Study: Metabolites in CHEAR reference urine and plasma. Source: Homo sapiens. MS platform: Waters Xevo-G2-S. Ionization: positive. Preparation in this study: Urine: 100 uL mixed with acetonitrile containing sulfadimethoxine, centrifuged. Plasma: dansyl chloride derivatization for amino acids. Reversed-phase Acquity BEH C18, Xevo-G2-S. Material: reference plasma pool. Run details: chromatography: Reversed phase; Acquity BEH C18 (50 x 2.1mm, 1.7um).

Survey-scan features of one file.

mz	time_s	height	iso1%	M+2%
556.216	367	5.2e2	-	-
585.060	367	3.2e2	-	-
128.063	368	1.5e3	-	-
238.051	368	1.2e3	-	-
236.038	368	8.8e2	-	-
416.169	368	8.2e2	-	-
438.116	368	7.8e2	-	-
143.979	368	7.2e2	-	-
517.066	368	7.1e2	-	-
513.033	368	6.1e2	-	-
539.047	368	6.0e2	-	-
140.049	368	5.1e2	-	-
139.019	368	5.0e2	-	-
272.903	368	4.8e2	-	-
139.057	368	4.6e2	-	-
600.242	368	4.6e2	-	-
243.922	368	4.0e2	-	-
505.068	369	1.7e3	-	-
166.067	369	9.8e2	-	-
156.081	369	9.6e2	-	-
154.991	369	8.3e2	-	-
616.466	369	7.4e2	-	-
126.047	369	7.0e2	-	-
181.989	369	7.0e2	-	-
140.963	369	6.7e2	-	-
206.055	369	5.3e2	-	-
291.029	369	4.6e2	-	-
108.068	369	4.6e2	-	-
126.991	369	4.5e2	-	-
421.079	369	4.4e2	-	-
273.046	369	4.2e2	-	-
139.051	369	3.9e2	-	-
183.991	369	3.7e2	-	-
305.159	369	3.6e2	-	-
132.037	369	3.3e2	-	-
273.021	370	1.6e3	-	-
564.117	370	1.5e3	-	-
204.057	370	1.4e3	-	-
303.888	370	7.0e2	-	-
537.040	370	5.9e2	-	-
423.085	370	5.8e2	-	-
409.054	370	5.1e2	-	-
242.890	370	4.8e2	-	-
297.036	370	4.6e2	-	-
167.074	371	1.6e3	-	-
331.885	371	5.4e2	-	-
275.052	371	5.1e2	-	-
234.060	371	4.1e2	-	-
238.943	371	4.0e2	-	-
437.110	372	1.1e3	-	-
408.067	372	7.2e2	-	-
515.067	372	7.2e2	-	-
275.055	372	6.7e2	-	-
261.130	372	3.5e2	-	-
126.973	373	5.3e2	-	-
521.066	373	5.3e2	-	-
301.074	373	4.3e2	-	-
184.078	373	4.0e2	-	-
423.093	374	9.1e2	-	-
282.909	374	8.2e2	-	-
255.946	374	8.1e2	-	-
171.068	374	7.4e2	-	-
278.895	374	6.7e2	-	-
221.020	374	6.5e2	-	-
241.885	374	5.2e2	-	-
186.092	375	9.0e2	-	-
227.118	375	7.3e2	-	-
297.615	375	7.3e2	-	-
187.098	375	7.2e2	-	-
437.095	375	6.7e2	-	-
188.105	376	4.9e2	-	-
271.919	376	3.9e2	-	-
507.107	377	1.4e3	-	-
227.083	377	1.3e3	-	-
118.065	377	1.2e3	-	-
519.133	377	1.1e3	-	-
279.124	377	8.3e2	-	-
236.091	377	7.7e2	-	-
495.157	377	6.4e2	-	-
406.031	378	6.9e2	-	-
199.182	378	5.2e2	-	-
331.989	378	5.1e2	-	-
201.990	378	3.9e2	-	-
201.012	379	6.5e2	-	-
422.001	379	6.4e2	-	-
424.003	381	1.2e3	-	-
443.165	381	1.1e3	-	-
388.042	381	4.3e2	-	-
282.905	382	7.4e2	-	-
143.959	382	6.2e2	-	-
168.020	382	3.9e2	-	-
329.993	383	1.2e3	-	-
195.122	383	7.5e2	-	-
81.521	383	7.3e2	-	-
126.047	383	5.1e2	-	-
140.051	383	4.4e2	-	-
175.033	383	3.9e2	-	-
238.051	384	1.1e3	-	-
511.996	384	1.0e3	-	-
251.062	384	6.4e2	-	-
159.970	384	5.3e2	-	-
165.991	384	5.2e2	-	-
303.881	384	4.9e2	-	-
110.520	384	4.4e2	-	-
510.000	385	1.5e3	-	-
111.040	385	5.9e2	-	-
156.081	386	1.4e3	-	-
128.063	386	1.2e3	-	-
398.209	386	1.1e3	-	-
297.615	386	9.9e2	-	-
1133.532	386	9.4e2	94	-
575.255	386	6.8e2	-	-
139.053	386	3.8e2	-	-
118.065	387	8.2e2	-	-
171.101	387	5.9e2	-	-
883.338	387	5.0e2	-	-
197.106	387	4.9e2	-	-
154.968	387	4.1e2	-	-
502.278	388	1.2e3	-	-
256.584	388	1.1e3	-	-
519.130	388	1.1e3	-	-
848.440	388	9.3e2	-	-
867.375	388	7.4e2	-	-
352.614	388	6.1e2	-	-
600.082	388	5.8e2	-	-
536.111	388	5.7e2	-	-
165.076	388	3.6e2	-	-
129.980	388	3.1e2	-	-
250.053	389	1.4e3	-	-
354.071	389	1.4e3	-	-
138.991	389	1.2e3	-	-
567.151	389	8.2e2	-	-
181.988	389	7.7e2	-	-
505.179	390	7.7e2	-	-
704.222	390	7.6e2	-	-
501.170	390	4.1e2	-	-
413.196	391	1.4e3	-	-
430.220	391	1.1e3	-	-
710.234	391	7.9e2	-	-
186.537	391	4.9e2	-	-
81.523	391	3.9e2	-	-
603.244	392	1.2e3	-	-
250.178	392	6.8e2	-	-
187.095	392	4.6e2	-	-
98.513	392	4.3e2	-	-
517.121	392	4.1e2	-	-
169.087	393	1.6e3	-	-
707.137	393	1.6e3	-	-
235.068	393	9.0e2	-	-
236.939	393	8.0e2	-	-
559.284	393	6.2e2	-	-
579.262	394	1.4e3	-	-
286.905	394	8.6e2	-	-
451.212	394	8.0e2	-	-
158.003	395	8.5e2	-	-
143.981	395	7.1e2	-	-
173.982	395	4.4e2	-	-
185.986	396	5.2e2	-	-
110.522	396	4.9e2	-	-
291.192	396	3.4e2	-	-
140.996	397	1.7e3	-	-
501.115	397	1.4e3	-	-
159.969	397	7.2e2	-	-
558.057	397	6.1e2	-	-
1133.510	397	6.0e2	-	-
278.893	397	5.5e2	-	-
286.882	397	4.8e2	-	-
188.108	397	4.1e2	-	-
594.230	397	3.8e2	-	-
92.967	397	3.5e2	-	-
556.217	398	7.4e2	-	-
392.030	398	4.7e2	-	-
1149.511	398	4.3e2	-	-
162.907	398	3.9e2	-	-
142.992	399	7.6e2	-	-
259.027	399	7.4e2	-	-
199.184	399	5.5e2	-	-
179.126	399	5.5e2	-	-
173.979	399	5.4e2	-	-
355.146	400	1.4e3	-	-
224.129	400	8.0e2	-	-
594.224	400	7.7e2	-	-
512.001	400	7.3e2	-	-
559.290	400	7.1e2	-	-
370.294	400	6.5e2	-	-
142.965	400	4.8e2	-	-
151.035	400	4.4e2	-	-
84.960	400	4.1e2	-	-
1114.559	400	3.8e2	-	-
458.059	401	1.6e3	-	-
435.176	401	1.3e3	-	-
100.511	401	6.6e2	-	-
529.999	401	3.9e2	-	-
90.526	402	1.2e3	-	-
195.994	402	7.6e2	-	-
275.055	402	6.7e2	-	-
112.520	402	6.5e2	-	-
194.525	402	4.3e2	-	-
126.972	402	4.2e2	-	-
193.159	402	3.1e2	-	-
547.096	402	2.9e2	-	-
304.300	403	1.2e3	-	-
256.915	403	9.6e2	-	-
171.106	403	6.3e2	-	-
175.027	403	6.2e2	-	-
121.966	403	4.3e2	-	-
585.049	403	4.0e2	-	-
195.524	404	1.2e3	-	-
102.536	404	1.1e3	-	-
509.998	404	1.1e3	-	-
274.274	404	1.1e3	-	-
182.963	404	7.0e2	-	-
392.036	404	6.9e2	-	-
267.943	404	6.0e2	-	-
413.099	404	5.6e2	-	-
243.886	404	4.4e2	-	-
296.859	404	4.1e2	-	-
268.066	406	1.5e3	-	-
109.522	406	8.9e2	-	-
392.044	406	7.1e2	-	-
196.525	406	5.2e2	-	-
92.038	406	4.2e2	-	-
243.135	407	1.7e3	-	-
238.054	407	8.2e2	-	-
146.059	407	8.2e2	-	-
124.088	407	3.9e2	-	-
146.061	408	9.2e2	-	-
105.955	408	5.4e2	-	-
98.513	408	5.2e2	-	-
305.155	408	4.9e2	-	-
170.071	408	4.0e2	-	-
201.976	408	3.5e2	-	-
133.064	409	1.5e3	-	-
282.909	409	9.7e2	-	-
236.038	409	4.2e2	-	-
137.964	409	3.5e2	-	-
217.104	410	9.6e2	-	-
195.036	410	7.4e2	-	-
293.207	410	7.1e2	-	-
186.019	410	6.7e2	-	-
338.865	410	3.4e2	-	-
390.067	410	3.1e2	-	-
251.084	411	1.3e3	-	-
578.245	411	1.2e3	-	-
572.439	411	1.1e3	-	-
600.246	411	9.9e2	-	-
245.136	411	9.1e2	-	-
259.151	411	7.7e2	-	-
201.110	411	7.3e2	-	-
492.023	411	5.6e2	-	-
274.882	411	4.6e2	-	-
215.125	411	4.4e2	-	-
388.253	411	4.1e2	-	-
220.934	411	4.0e2	-	-
528.415	412	9.2e2	-	-
181.989	412	7.8e2	-	-
107.061	412	6.2e2	-	-
186.538	413	9.8e2	-	-
123.049	413	8.5e2	-	-
113.018	413	8.2e2	-	-
195.993	413	7.9e2	-	-
130.160	413	4.1e2	-	-
397.195	414	1.5e3	-	-
357.301	414	1.0e3	-	-
394.257	415	1.3e3	-	-
274.277	415	1.2e3	-	-
350.988	415	1.1e3	-	-
393.209	415	7.2e2	-	-
390.082	415	6.1e2	-	-
86.016	416	1.6e3	-	-
178.024	416	1.5e3	-	-
102.048	416	1.4e3	-	-
97.992	416	1.0e3	-	-
291.888	416	7.2e2	-	-
338.871	416	6.9e2	-	-
74.015	417	1.5e3	-	-
564.118	417	1.1e3	-	-
98.016	417	1.0e3	-	-
175.032	417	1.0e3	-	-
575.249	417	8.7e2	-	-
1133.524	417	8.4e2	85	-
275.913	417	8.1e2	-	-
87.023	417	7.5e2	-	-
114.047	418	1.5e3	-	-
256.913	418	1.2e3	-	-
255.943	418	1.1e3	-	-
288.917	418	5.7e2	-	-
393.261	419	1.4e3	-	-
600.240	419	8.4e2	-	-
140.069	420	1.4e3	-	-
750.563	420	1.3e3	-	-
616.261	420	1.2e3	-	-
224.131	420	9.6e2	-	-
409.252	420	9.6e2	-	-
271.941	421	1.1e3	-	-
142.985	424	1.2e3	-	-
158.962	424	8.4e2	-	-
553.195	425	1.6e3	-	-
299.258	425	8.4e2	-	-
281.247	425	7.2e2	-	-
140.985	425	6.2e2	-	-
396.240	426	9.8e2	-	-
419.358	426	8.2e2	-	-
186.958	426	7.1e2	-	-
279.160	427	1.5e3	-	-
674.507	427	1.3e3	-	-
718.534	427	1.3e3	-	-
179.126	427	6.3e2	-	-
586.450	428	1.7e3	-	-
579.251	428	6.2e2	-	-
594.221	428	6.1e2	-	-
279.121	428	4.0e2	-	-
220.935	428	3.6e2	-	-
579.269	429	1.4e3	-	-
123.050	429	9.6e2	-	-
476.039	429	9.2e2	-	-
241.885	429	7.9e2	-	-
235.062	429	6.8e2	-	-
288.922	429	6.1e2	-	-
138.994	429	5.9e2	-	-
201.975	429	5.3e2	-	-
255.231	429	5.3e2	-	-
229.142	429	4.8e2	-	-
123.082	430	7.2e2	-	-
276.877	430	6.1e2	-	-
312.005	430	5.1e2	-	-
250.179	431	1.6e3	-	-
282.280	431	1.4e3	-	-
338.869	431	8.6e2	-	-
556.443	431	8.6e2	-	-
282.914	431	8.4e2	-	-
559.285	431	6.8e2	-	-
378.826	431	4.5e2	-	-
323.102	432	1.6e3	-	-
385.292	432	1.5e3	-	-
132.033	432	7.6e2	-	-
195.037	432	7.5e2	-	-
310.086	432	7.2e2	-	-
211.119	432	7.1e2	-	-
171.960	432	6.1e2	-	-
429.322	432	5.5e2	-	-
133.034	432	5.4e2	-	-
250.169	432	5.1e2	-	-
393.221	432	4.7e2	-	-
159.969	432	4.6e2	-	-
167.987	432	4.5e2	-	-
291.889	432	4.3e2	-	-
631.597	432	3.4e2	-	-
337.105	433	1.1e3	-	-
437.196	433	8.5e2	-	-
365.134	433	8.2e2	-	-
273.919	433	8.0e2	-	-
1149.500	433	4.9e2	-	-
111.538	433	3.8e2	-	-
503.361	434	1.6e3	-	-
107.061	434	1.0e3	-	-
274.880	434	8.3e2	-	-
178.950	434	8.1e2	-	-
319.223	434	7.3e2	-	-
194.053	434	5.7e2	-	-
472.331	434	5.4e2	-	-
186.019	434	4.8e2	-	-
200.974	434	4.3e2	-	-
84.961	434	4.2e2	-	-
275.911	434	3.1e2	-	-
305.265	435	1.2e3	-	-
400.412	435	6.8e2	-	-
243.884	435	6.3e2	-	-
238.942	435	6.0e2	-	-
142.990	436	1.4e3	-	-
350.302	436	1.2e3	-	-
302.078	436	9.1e2	-	-
243.923	436	8.3e2	-	-
130.159	436	7.3e2	-	-
184.002	436	6.7e2	-	-
403.247	436	6.5e2	-	-
358.835	436	6.4e2	-	-
406.332	436	4.9e2	-	-
154.967	436	3.9e2	-	-
443.240	437	1.7e3	38	-
282.911	437	1.3e3	-	-
109.522	437	1.3e3	-	-
181.989	437	1.1e3	-	-
578.244	437	1.0e3	-	-
261.130	437	1.0e3	-	-
288.912	437	7.6e2	-	-
331.221	438	1.4e3	-	-
102.536	438	1.2e3	-	-
100.511	438	9.0e2	-	-
378.821	438	6.4e2	-	-
331.213	439	1.3e3	-	-
273.169	439	1.0e3	-	-
140.962	439	9.6e2	-	-
398.324	439	8.7e2	-	-
286.028	439	7.5e2	-	-
269.248	439	7.3e2	-	-
291.230	439	7.2e2	-	-
267.940	439	7.2e2	-	-
165.991	440	1.1e3	-	-
359.240	440	8.3e2	-	-
